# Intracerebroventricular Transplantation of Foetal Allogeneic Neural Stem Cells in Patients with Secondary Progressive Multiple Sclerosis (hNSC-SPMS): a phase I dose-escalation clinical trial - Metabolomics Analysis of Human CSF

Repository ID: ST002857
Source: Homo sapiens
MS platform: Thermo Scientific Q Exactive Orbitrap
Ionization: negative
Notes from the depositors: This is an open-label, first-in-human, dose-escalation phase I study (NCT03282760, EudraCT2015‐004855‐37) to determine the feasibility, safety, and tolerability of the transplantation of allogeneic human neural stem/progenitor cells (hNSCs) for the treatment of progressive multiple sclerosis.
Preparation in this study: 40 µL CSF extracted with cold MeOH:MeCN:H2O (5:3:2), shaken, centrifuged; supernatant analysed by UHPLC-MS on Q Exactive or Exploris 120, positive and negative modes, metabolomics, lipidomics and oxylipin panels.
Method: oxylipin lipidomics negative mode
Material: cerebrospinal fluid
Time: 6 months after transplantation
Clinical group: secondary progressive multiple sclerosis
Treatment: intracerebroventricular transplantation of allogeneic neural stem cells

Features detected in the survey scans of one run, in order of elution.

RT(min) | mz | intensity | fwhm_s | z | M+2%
0.70 | 492.814 | 3.0e5 | 5 | - | -
0.70 | 616.643 | 3.0e5 | 4 | - | -
0.70 | 111.007 | 2.8e5 | 9 | - | -
0.70 | 632.528 | 2.7e5 | 4 | - | -
0.70 | 572.572 | 2.7e5 | 5 | - | -
0.70 | 647.129 | 2.7e5 | 7 | - | -
0.70 | 224.979 | 2.5e5 | 8 | - | -
0.70 | 672.605 | 2.4e5 | 6 | - | -
0.70 | 672.515 | 2.4e5 | 5 | - | -
0.70 | 598.557 | 2.3e5 | 3 | - | -
0.70 | 744.451 | 2.3e5 | 4 | 1 | 73
0.70 | 706.485 | 2.2e5 | 5 | - | -
0.70 | 674.600 | 2.2e5 | 6 | - | -
0.70 | 382.100 | 2.2e5 | 3 | - | -
0.70 | 144.954 | 2.1e5 | 4 | - | -
0.70 | 494.735 | 2.0e5 | 5 | - | -
0.70 | 624.675 | 2.0e5 | 6 | - | -
0.70 | 503.631 | 1.9e5 | 4 | - | -
0.70 | 552.694 | 1.7e5 | 4 | - | -
0.70 | 450.800 | 1.7e5 | 3 | - | -
0.70 | 754.436 | 1.7e5 | 3 | - | -
0.70 | 685.494 | 1.5e5 | 4 | - | -
0.70 | 752.438 | 1.5e5 | 6 | - | -
0.70 | 698.474 | 1.4e5 | 3 | - | -
0.70 | 277.051 | 1.3e5 | 5 | - | -
0.70 | 524.598 | 1.3e5 | 3 | - | -
0.71 | 129.018 | 3.1e5 | 5 | - | -
0.71 | 628.536 | 2.9e5 | 4 | - | -
0.71 | 187.041 | 2.9e5 | 1 | - | -
0.71 | 194.985 | 2.8e5 | 4 | - | -
0.71 | 587.574 | 2.3e5 | 4 | - | -
0.71 | 149.044 | 2.1e5 | 7 | - | -
0.71 | 277.074 | 2.0e5 | 1 | - | -
0.71 | 162.977 | 1.7e5 | 3 | - | -
0.71 | 146.045 | 1.6e5 | 3 | - | -
0.71 | 256.059 | 1.4e5 | 5 | - | -
0.71 | 247.031 | 1.3e5 | 4 | - | -
0.71 | 105.018 | 1.2e5 | 7 | - | -
0.71 | 568.712 | 1.2e5 | 2 | - | -
0.71 | 388.846 | 2.8e5 | 7 | - | -
0.71 | 142.997 | 2.4e5 | 4 | - | -
0.71 | 115.039 | 1.9e5 | 5 | - | -
0.71 | 162.995 | 1.8e5 | 4 | - | -
0.71 | 743.452 | 1.4e5 | 3 | - | -
0.71 | 247.044 | 1.3e5 | 2 | - | -
0.72 | 151.025 | 2.2e5 | 9 | - | -
0.72 | 356.846 | 2.0e5 | 2 | - | -
0.72 | 257.075 | 1.9e5 | 3 | - | -
0.72 | 279.039 | 1.9e5 | 7 | - | -
0.72 | 283.104 | 1.9e5 | 3 | - | -
0.72 | 682.634 | 1.3e5 | 1 | - | -
0.72 | 354.849 | 2.0e5 | 2 | - | -
0.72 | 170.943 | 2.0e5 | 2 | - | -
0.72 | 592.675 | 1.8e5 | 2 | - | -
0.72 | 131.034 | 1.6e5 | 8 | - | -
0.72 | 412.808 | 1.5e5 | 2 | - | -
0.72 | 180.059 | 1.4e5 | 4 | - | -
0.72 | 176.900 | 1.3e5 | 7 | - | -
0.72 | 118.050 | 1.2e5 | 4 | - | -
0.72 | 598.710 | 1.1e5 | 1 | - | -
0.73 | 243.062 | 3.0e5 | 8 | - | -
0.73 | 120.055 | 2.5e5 | 4 | - | -
0.73 | 298.887 | 2.0e5 | 2 | - | -
0.73 | 151.060 | 1.5e5 | 2 | - | -
0.73 | 130.943 | 1.1e5 | 3 | - | -
0.73 | 648.129 | 7.5e4 | 6 | - | -
0.73 | 175.014 | 2.4e5 | 2 | - | -
0.73 | 136.050 | 1.2e5 | 2 | - | -
0.73 | 123.055 | 1.0e5 | 6 | - | -
0.74 | 292.818 | 1.8e5 | 8 | - | -
0.74 | 148.051 | 1.3e5 | 3 | - | -
0.74 | 322.932 | 7.7e4 | 4 | - | -
0.74 | 197.022 | 2.5e5 | 6 | - | -
0.74 | 791.466 | 1.3e5 | 4 | - | -
0.74 | 115.919 | 1.0e5 | 3 | - | -
0.74 | 304.765 | 1.0e5 | 5 | - | -
0.74 | 793.463 | 1.0e5 | 3 | - | -
0.74 | 248.803 | 9.2e4 | 4 | - | -
0.74 | 472.655 | 9.1e4 | 2 | - | -
0.75 | 787.471 | 1.6e5 | 3 | - | -
0.75 | 789.469 | 1.5e5 | 5 | - | -
0.75 | 166.834 | 1.4e5 | 2 | - | -
0.75 | 246.806 | 1.3e5 | 4 | - | -
0.75 | 100.932 | 1.0e5 | 3 | - | -
0.75 | 745.450 | 8.1e4 | 2 | - | -
0.75 | 468.691 | 8.0e4 | 5 | - | -
0.75 | 244.809 | 7.2e4 | 4 | - | -
0.75 | 470.688 | 7.2e4 | 4 | - | -
0.75 | 698.474 | 6.8e4 | 2 | - | -
0.75 | 408.735 | 6.2e4 | 5 | - | -
0.76 | 170.832 | 3.0e5 | 4 | - | -
0.76 | 168.835 | 2.0e5 | 3 | - | -
0.76 | 228.993 | 1.7e5 | 4 | - | -
0.76 | 294.815 | 1.6e5 | 8 | - | -
0.76 | 201.034 | 1.5e5 | 3 | - | -
0.76 | 267.944 | 1.4e5 | 2 | - | -
0.76 | 343.892 | 1.4e5 | 1 | - | -
0.76 | 172.829 | 1.4e5 | 3 | - | -
0.76 | 564.781 | 1.2e5 | 3 | - | -
0.76 | 566.779 | 1.2e5 | 3 | - | -
